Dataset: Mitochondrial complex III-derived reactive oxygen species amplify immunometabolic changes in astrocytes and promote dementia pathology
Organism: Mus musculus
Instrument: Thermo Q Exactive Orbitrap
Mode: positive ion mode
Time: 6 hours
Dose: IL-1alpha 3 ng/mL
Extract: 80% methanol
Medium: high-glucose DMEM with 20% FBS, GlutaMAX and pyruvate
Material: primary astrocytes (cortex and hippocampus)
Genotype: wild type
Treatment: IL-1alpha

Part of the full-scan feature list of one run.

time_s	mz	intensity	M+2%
688	270.063	1.2e5	-
688	157.074	1.1e5	-
688	287.063	1.1e5	-
688	786.599	1.1e5	-
688	211.056	1.1e5	-
688	289.161	9.0e4	-
688	332.077	8.9e4	-
688	310.112	8.8e4	-
688	97.076	8.8e4	-
688	457.096	8.3e4	-
688	617.139	8.2e4	-
688	111.092	7.7e4	-
688	75.031	6.6e4	-
688	809.585	6.4e4	-
688	125.107	6.1e4	-
688	440.111	5.4e4	-
689	170.042	3.1e5	-
689	72.081	2.4e5	-
689	110.071	2.4e5	-
689	304.099	2.0e5	-
689	275.171	1.6e5	-
689	284.032	5.6e4	-
691	339.064	3.4e5	9
691	213.098	2.9e5	-
691	148.072	2.6e5	-
691	226.037	2.1e5	-
691	788.614	1.8e5	-
691	172.060	1.7e5	-
691	130.046	1.7e5	-
691	290.170	1.6e5	-
691	595.157	1.5e5	-
691	151.096	1.4e5	-
691	261.155	1.4e5	-
691	768.121	1.3e5	-
691	274.212	1.2e5	-
691	131.047	1.2e5	-
691	234.144	1.1e5	-
691	415.059	9.1e4	-
691	493.123	8.7e4	-
691	124.076	7.3e4	-
691	359.147	7.0e4	-
691	126.066	7.0e4	-
691	80.049	7.0e4	-
691	194.048	6.4e4	-
691	471.140	6.2e4	-
691	118.082	5.8e4	-
691	155.010	5.2e4	-
691	149.080	4.7e4	-
692	436.142	2.0e5	-
692	353.080	1.7e5	-
692	332.038	1.1e5	-
692	732.552	1.1e5	-
692	811.602	1.0e5	-
692	323.181	7.4e4	-
692	168.032	6.1e4	-
692	787.666	5.8e4	-
692	206.102	5.0e4	-
692	730.235	4.9e4	-
693	309.128	2.2e5	-
693	491.128	1.3e5	-
693	88.076	1.1e5	-
693	232.100	8.5e4	-
693	414.160	7.4e4	-
693	227.069	7.1e4	-
693	218.149	6.0e4	-
693	155.081	5.7e4	-
693	162.098	5.4e4	-
693	140.082	4.2e4	-
693	119.083	3.7e4	-
694	449.142	2.2e5	-
694	124.024	2.0e5	-
694	214.090	1.7e5	-
694	145.049	1.1e5	-
694	782.567	8.3e4	-
694	166.047	7.9e4	-
694	296.106	6.6e4	-
694	367.123	5.3e4	-
694	471.126	3.3e4	-
695	163.073	3.6e5	-
695	194.084	3.5e5	-
695	734.568	3.5e5	-
695	489.114	3.0e5	-
695	206.040	2.3e5	-
695	200.032	2.3e5	-
695	285.119	1.8e5	-
695	169.058	1.2e5	-
695	345.126	1.0e5	-
695	808.582	9.6e4	-
695	240.053	9.1e4	-
695	373.163	8.8e4	-
695	279.154	8.8e4	-
695	471.111	7.0e4	-
695	347.228	6.2e4	-
695	304.016	5.6e4	-
695	156.102	5.3e4	-
695	91.058	5.1e4	-
695	513.109	5.0e4	-
695	836.613	4.9e4	-
697	293.084	1.4e5	-
697	271.103	1.4e5	-
697	179.092	1.4e5	-
697	323.144	1.2e5	-
697	429.075	1.0e5	-
697	443.090	9.0e4	-
697	367.096	8.6e4	-
697	291.154	7.7e4	-
697	152.070	6.3e4	-
697	227.060	5.9e4	-
697	511.095	5.7e4	-
697	244.066	5.4e4	-
697	331.147	5.3e4	-
697	266.098	4.7e4	-
697	178.122	4.6e4	-
697	169.079	3.9e4	-
697	160.096	3.3e4	-
698	194.117	2.4e5	-
698	210.100	8.9e4	-
698	142.948	5.9e4	-
698	139.086	5.6e4	-
698	145.062	4.9e4	-
698	129.102	4.8e4	-
698	162.106	3.8e4	-
699	186.095	6.2e4	-
699	294.090	5.8e4	-
699	151.086	4.5e4	-
699	758.567	4.4e4	-
699	270.147	4.2e4	-
699	122.071	3.8e4	-
699	202.122	3.8e4	-
699	231.123	3.8e4	-
700	303.067	2.3e5	-
700	262.150	6.1e4	-
700	768.552	5.8e4	-
700	197.040	5.1e4	-
700	274.103	4.9e4	-
700	318.202	4.8e4	-
700	158.165	4.6e4	-
700	172.169	4.4e4	-
700	193.982	4.2e4	-
700	450.119	4.0e4	-
701	273.119	2.4e5	-
701	232.140	2.4e5	-
701	216.035	1.7e5	-
701	325.048	1.5e5	-
701	257.061	8.9e4	-
701	436.104	7.0e4	-
701	498.218	6.7e4	-
701	156.026	5.8e4	-
701	230.139	5.8e4	-
701	442.052	4.4e4	-
701	318.032	4.1e4	-
701	140.034	4.0e4	-
701	226.073	3.9e4	-
701	437.041	3.5e4	-
703	289.051	3.6e5	17
703	148.079	3.6e5	-
703	311.033	2.8e5	-
703	74.024	2.3e5	-
703	422.088	1.2e5	-
703	401.043	1.1e5	-
703	190.071	1.1e5	-
703	291.129	9.7e4	-
703	156.963	8.3e4	-
703	241.079	7.4e4	-
703	463.097	7.4e4	-
703	184.081	6.3e4	-
703	290.134	6.0e4	-
703	233.076	5.8e4	-
703	142.034	5.0e4	-
703	115.050	4.9e4	-
703	532.186	4.6e4	-
703	263.123	4.4e4	-
703	251.069	4.4e4	-
703	485.079	3.5e4	-
704	298.101	1.9e5	-
704	238.066	1.2e5	-
704	272.089	9.1e4	-
704	212.022	5.9e4	-
704	387.027	5.9e4	-
704	185.165	5.3e4	-
704	423.025	4.7e4	-
704	436.120	4.1e4	-
704	422.105	4.0e4	-
704	314.074	3.7e4	-
704	255.058	3.7e4	-
704	329.005	3.4e4	-
705	238.017	8.3e4	-
705	135.042	6.7e4	-
705	422.126	4.8e4	-
705	126.128	3.7e4	-
706	408.089	2.4e5	-
706	204.086	2.2e5	-
706	469.114	1.0e5	-
706	324.045	6.6e4	-
706	263.087	4.4e4	-
706	430.058	4.3e4	-
706	164.070	3.2e4	-
708	204.134	2.9e5	-
708	249.053	1.9e5	-
708	319.015	8.4e4	-
